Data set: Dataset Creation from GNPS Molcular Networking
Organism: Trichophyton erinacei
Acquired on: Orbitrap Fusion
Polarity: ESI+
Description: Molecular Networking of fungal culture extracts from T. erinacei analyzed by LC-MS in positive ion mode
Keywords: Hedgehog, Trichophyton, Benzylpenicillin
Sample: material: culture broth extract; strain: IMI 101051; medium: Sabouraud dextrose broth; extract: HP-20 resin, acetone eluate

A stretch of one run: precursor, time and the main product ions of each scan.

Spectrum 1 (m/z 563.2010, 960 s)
Mz: 288.106, h: 7 / Mz: 309.325, h: 11 / Mz: 381.186, h: 7 / Mz: 397.184, h: 25 / Mz: 398.224, h: 9 / Mz: 403.299, h: 7 / Mz: 431.150, h: 18 / Mz: 432.208, h: 16 / Mz: 433.247, h: 8 / Mz: 445.244, h: 12 / Mz: 449.187, h: 13 / Mz: 450.146, h: 16 / Mz: 451.082, h: 11 / Mz: 464.261, h: 7 / Mz: 472.074, h: 7 / Mz: 474.148, h: 8 / Mz: 482.191, h: 8 / Mz: 491.385, h: 9 / Mz: 499.167, h: 7 / Mz: 502.182, h: 9 / Mz: 504.239, h: 12 / Mz: 515.280, h: 18 / Mz: 516.040, h: 21 / Mz: 517.177, h: 18 / Mz: 518.240, h: 20 / Mz: 519.150, h: 16 / Mz: 526.261, h: 23 / Mz: 527.309, h: 30 / Mz: 533.303, h: 8 / Mz: 534.233, h: 48 / Mz: 535.292, h: 55 / Mz: 536.191, h: 37 / Mz: 544.230, h: 72 / Mz: 545.223, h: 100 / Mz: 546.239, h: 65 / Mz: 547.153, h: 10

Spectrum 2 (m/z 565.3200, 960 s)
Mz: 277.185, h: 8 / Mz: 320.394, h: 4 / Mz: 321.142, h: 5 / Mz: 322.078, h: 6 / Mz: 363.277, h: 6 / Mz: 381.045, h: 6 / Mz: 382.128, h: 7 / Mz: 383.038, h: 6 / Mz: 393.280, h: 5 / Mz: 407.136, h: 6 / Mz: 418.300, h: 8 / Mz: 424.162, h: 4 / Mz: 434.174, h: 5 / Mz: 435.484, h: 5 / Mz: 451.314, h: 8 / Mz: 452.204, h: 13 / Mz: 453.202, h: 5 / Mz: 461.777, h: 6 / Mz: 466.213, h: 7 / Mz: 476.163, h: 5 / Mz: 477.373, h: 6 / Mz: 493.308, h: 6 / Mz: 501.813, h: 5 / Mz: 503.088, h: 15 / Mz: 518.177, h: 16 / Mz: 519.157, h: 5 / Mz: 520.239, h: 10 / Mz: 521.076, h: 4 / Mz: 529.475, h: 8 / Mz: 530.921, h: 4 / Mz: 536.172, h: 24 / Mz: 537.182, h: 15 / Mz: 546.268, h: 70 / Mz: 547.279, h: 100 / Mz: 548.030, h: 21 / Mz: 555.903, h: 6

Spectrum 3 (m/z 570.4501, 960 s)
Mz: 176.993, h: 26 / Mz: 199.090, h: 54 / Mz: 221.145, h: 80 / Mz: 228.960, h: 30 / Mz: 243.112, h: 34 / Mz: 256.214, h: 93 / Mz: 265.046, h: 98 / Mz: 270.868, h: 65 / Mz: 286.139, h: 21 / Mz: 287.112, h: 21 / Mz: 295.822, h: 17 / Mz: 309.163, h: 39 / Mz: 314.754, h: 25 / Mz: 397.439, h: 32 / Mz: 407.999, h: 15 / Mz: 415.121, h: 37 / Mz: 436.309, h: 20 / Mz: 458.112, h: 32 / Mz: 470.240, h: 27 / Mz: 471.797, h: 22 / Mz: 477.426, h: 23 / Mz: 487.105, h: 45 / Mz: 526.282, h: 47 / Mz: 539.131, h: 42 / Mz: 541.171, h: 20 / Mz: 544.050, h: 94 / Mz: 548.284, h: 15 / Mz: 549.243, h: 51 / Mz: 551.282, h: 21 / Mz: 552.074, h: 14 / Mz: 555.980, h: 100 / Mz: 557.279, h: 54 / Mz: 558.025, h: 19 / Mz: 558.630, h: 28 / Mz: 561.250, h: 71 / Mz: 562.254, h: 79

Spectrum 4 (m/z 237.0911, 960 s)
Mz: 181.036, h: 6 / Mz: 209.120, h: 100 / Mz: 210.108, h: 11 / Mz: 227.020, h: 20 / Mz: 228.138, h: 3

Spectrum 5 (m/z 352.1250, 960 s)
Mz: 194.140, h: 4 / Mz: 203.012, h: 4 / Mz: 206.263, h: 4 / Mz: 219.995, h: 4 / Mz: 229.171, h: 4 / Mz: 235.226, h: 5 / Mz: 236.186, h: 4 / Mz: 237.053, h: 100 / Mz: 238.083, h: 23 / Mz: 251.970, h: 5 / Mz: 255.195, h: 5 / Mz: 263.006, h: 5 / Mz: 263.974, h: 7 / Mz: 279.120, h: 4 / Mz: 280.031, h: 3 / Mz: 281.031, h: 5 / Mz: 283.080, h: 5 / Mz: 287.148, h: 7 / Mz: 292.007, h: 5 / Mz: 303.179, h: 3 / Mz: 305.105, h: 7 / Mz: 306.077, h: 12 / Mz: 307.109, h: 18 / Mz: 308.058, h: 16 / Mz: 309.073, h: 21 / Mz: 310.140, h: 9 / Mz: 315.186, h: 21 / Mz: 316.117, h: 8 / Mz: 322.104, h: 6 / Mz: 323.187, h: 59 / Mz: 324.172, h: 64 / Mz: 325.128, h: 19 / Mz: 333.161, h: 98 / Mz: 334.089, h: 31 / Mz: 335.096, h: 20 / Mz: 337.328, h: 6

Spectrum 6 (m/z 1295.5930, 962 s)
Mz: 684.201, h: 4 / Mz: 695.379, h: 5 / Mz: 719.363, h: 4 / Mz: 842.191, h: 5 / Mz: 847.363, h: 6 / Mz: 865.396, h: 5 / Mz: 866.344, h: 4 / Mz: 881.262, h: 3 / Mz: 884.326, h: 7 / Mz: 960.417, h: 3 / Mz: 994.391, h: 7 / Mz: 995.685, h: 3 / Mz: 1012.369, h: 6 / Mz: 1013.585, h: 4 / Mz: 1026.520, h: 4 / Mz: 1036.390, h: 4 / Mz: 1054.322, h: 4 / Mz: 1055.293, h: 3 / Mz: 1069.526, h: 4 / Mz: 1080.433, h: 3 / Mz: 1125.426, h: 7 / Mz: 1149.555, h: 4 / Mz: 1164.497, h: 7 / Mz: 1167.345, h: 7 / Mz: 1168.436, h: 5 / Mz: 1182.446, h: 13 / Mz: 1183.578, h: 8 / Mz: 1193.640, h: 3 / Mz: 1224.536, h: 5 / Mz: 1250.430, h: 4 / Mz: 1259.498, h: 12 / Mz: 1260.586, h: 4 / Mz: 1267.569, h: 13 / Mz: 1268.609, h: 4 / Mz: 1277.564, h: 100 / Mz: 1278.592, h: 51

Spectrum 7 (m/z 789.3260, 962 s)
Mz: 318.257, h: 3 / Mz: 403.144, h: 5 / Mz: 404.282, h: 2 / Mz: 455.127, h: 2 / Mz: 460.335, h: 2 / Mz: 488.139, h: 4 / Mz: 489.366, h: 3 / Mz: 499.252, h: 3 / Mz: 573.305, h: 23 / Mz: 574.295, h: 14 / Mz: 601.286, h: 100 / Mz: 602.264, h: 37 / Mz: 715.438, h: 2

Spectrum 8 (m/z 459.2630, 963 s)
Mz: 199.046, h: 4 / Mz: 227.040, h: 8 / Mz: 244.138, h: 3 / Mz: 267.225, h: 9 / Mz: 285.147, h: 6 / Mz: 295.139, h: 5 / Mz: 313.188, h: 3 / Mz: 340.168, h: 15 / Mz: 341.104, h: 3 / Mz: 345.130, h: 2 / Mz: 346.136, h: 3 / Mz: 362.225, h: 3 / Mz: 374.162, h: 100 / Mz: 375.135, h: 18 / Mz: 415.224, h: 2 / Mz: 441.216, h: 2 / Mz: 442.198, h: 9 / Mz: 443.212, h: 3

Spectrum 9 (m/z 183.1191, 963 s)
Mz: 70.009, h: 6 / Mz: 127.087, h: 15 / Mz: 138.149, h: 100 / Mz: 155.157, h: 97 / Mz: 156.132, h: 5 / Mz: 165.114, h: 3

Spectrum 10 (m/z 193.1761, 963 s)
Mz: 69.920, h: 12 / Mz: 71.062, h: 2 / Mz: 80.995, h: 3 / Mz: 87.075, h: 3 / Mz: 95.001, h: 3 / Mz: 105.093, h: 37 / Mz: 107.136, h: 21 / Mz: 119.136, h: 12 / Mz: 135.097, h: 6 / Mz: 137.082, h: 3 / Mz: 138.014, h: 7 / Mz: 147.107, h: 2 / Mz: 149.186, h: 5 / Mz: 151.097, h: 10 / Mz: 152.094, h: 17 / Mz: 164.113, h: 6 / Mz: 165.105, h: 16 / Mz: 166.090, h: 29 / Mz: 175.144, h: 100 / Mz: 175.999, h: 5 / Mz: 188.857, h: 5

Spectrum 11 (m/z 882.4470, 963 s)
Mz: 452.281, h: 2 / Mz: 488.227, h: 5 / Mz: 571.261, h: 6 / Mz: 573.266, h: 8 / Mz: 599.301, h: 14 / Mz: 601.347, h: 16 / Mz: 602.316, h: 2 / Mz: 684.390, h: 2 / Mz: 712.401, h: 32 / Mz: 713.359, h: 4 / Mz: 729.314, h: 2 / Mz: 769.347, h: 100 / Mz: 770.429, h: 15 / Mz: 838.331, h: 2 / Mz: 854.416, h: 46 / Mz: 855.544, h: 8 / Mz: 864.433, h: 4

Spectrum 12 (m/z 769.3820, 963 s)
Mz: 261.249, h: 2 / Mz: 282.238, h: 8 / Mz: 290.108, h: 3 / Mz: 318.081, h: 5 / Mz: 375.448, h: 4 / Mz: 415.243, h: 3 / Mz: 431.205, h: 6 / Mz: 452.212, h: 15 / Mz: 460.203, h: 27 / Mz: 461.234, h: 11 / Mz: 470.196, h: 8 / Mz: 488.253, h: 70 / Mz: 489.199, h: 12 / Mz: 559.280, h: 9 / Mz: 560.245, h: 7 / Mz: 571.331, h: 52 / Mz: 572.304, h: 12 / Mz: 573.537, h: 4 / Mz: 583.273, h: 3 / Mz: 599.334, h: 56 / Mz: 600.274, h: 25 / Mz: 656.267, h: 13 / Mz: 657.261, h: 2 / Mz: 672.253, h: 3 / Mz: 673.379, h: 3 / Mz: 684.359, h: 6 / Mz: 685.430, h: 4 / Mz: 695.599, h: 4 / Mz: 696.361, h: 12 / Mz: 712.347, h: 100 / Mz: 713.359, h: 38 / Mz: 714.246, h: 3 / Mz: 741.342, h: 15 / Mz: 742.383, h: 6 / Mz: 751.369, h: 13 / Mz: 752.357, h: 4
